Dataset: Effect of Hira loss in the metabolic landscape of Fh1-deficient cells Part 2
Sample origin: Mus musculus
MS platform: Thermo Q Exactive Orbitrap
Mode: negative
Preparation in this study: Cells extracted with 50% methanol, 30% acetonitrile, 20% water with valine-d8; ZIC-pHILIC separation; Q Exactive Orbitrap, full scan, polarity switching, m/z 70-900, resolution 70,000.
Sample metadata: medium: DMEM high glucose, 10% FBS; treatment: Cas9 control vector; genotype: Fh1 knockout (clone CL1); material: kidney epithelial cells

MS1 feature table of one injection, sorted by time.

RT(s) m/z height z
679 209.013 1.9e5 -
679 213.017 1.3e5 -
679 387.115 1.2e5 -
679 708.245 9.8e4 -
680 115.040 6.4e5 -
680 474.147 5.3e5 1
680 130.051 2.2e5 -
682 174.041 7.3e5 1
682 343.091 3.4e5 -
682 468.130 1.3e5 -
683 113.025 2.3e5 -
683 580.123 1.5e5 -
683 196.073 9.9e4 -
683 456.105 9.6e4 -
684 243.099 1.1e6 1
684 179.056 1.0e6 -
684 98.025 9.0e5 -
684 97.030 1.9e5 -
684 283.105 1.9e5 -
684 615.155 1.5e5 -
684 71.014 1.5e5 -
684 159.030 1.1e5 -
684 83.014 1.0e5 -
684 546.158 1.0e5 -
685 134.047 9.1e5 -
685 683.226 2.0e5 1
685 377.086 1.2e5 -
685 853.242 1.0e5 -
687 404.105 4.3e5 -
687 334.126 1.8e5 -
687 831.261 1.7e5 1
687 439.086 9.2e4 -
687 866.293 9.0e4 -
688 217.083 7.1e5 1
688 670.175 1.1e5 -
688 239.129 9.9e4 -
688 694.191 9.0e4 -
689 382.101 8.7e5 1
689 247.094 7.0e5 -
689 85.030 5.1e5 -
689 243.049 2.1e5 -
689 219.164 1.0e5 -
690 173.009 4.3e5 -
690 532.135 3.8e5 1
690 111.009 1.7e5 -
690 635.143 9.9e4 -
692 189.041 9.2e4 -
693 363.099 4.1e5 -
693 80.965 3.5e5 -
693 269.089 3.2e5 -
693 511.125 1.8e5 -
693 283.098 1.1e5 -
693 305.080 8.5e4 -
694 224.024 2.2e5 -
694 146.028 1.6e5 -
694 397.131 1.2e5 -
694 192.014 8.8e4 -
694 288.084 8.7e4 -
695 346.056 7.8e5 -
695 280.104 2.9e5 -
695 243.028 2.4e5 -
695 661.157 1.3e5 -
695 388.001 1.2e5 -
695 156.030 1.1e5 -
695 381.044 8.6e4 -
697 362.032 1.1e6 1
697 513.123 2.6e5 -
697 192.988 2.3e5 -
697 452.118 1.6e5 -
697 409.139 1.4e5 -
697 148.044 1.2e5 -
697 386.004 1.0e5 -
697 219.184 8.9e4 -
697 349.027 8.6e4 -
698 352.997 5.4e5 1
698 487.101 4.8e5 1
698 291.084 2.8e5 -
698 354.073 2.7e5 -
698 500.073 1.9e5 -
698 270.932 1.3e5 -
698 94.993 8.6e4 -
699 356.993 2.5e5 -
699 122.025 1.9e5 -
699 116.929 1.8e5 -
700 87.009 7.5e5 -
700 103.999 4.9e5 -
702 99.009 7.4e5 1
702 248.984 6.7e5 -
702 167.997 6.5e5 -
702 74.025 3.6e5 -
702 166.015 3.1e5 -
702 370.082 2.2e5 -
702 212.963 1.7e5 -
702 164.035 1.5e5 -
702 194.906 1.3e5 -
702 373.052 1.1e5 -
702 326.125 1.0e5 -
702 215.056 1.0e5 -
702 192.023 8.9e4 -
703 98.025 9.1e5 -
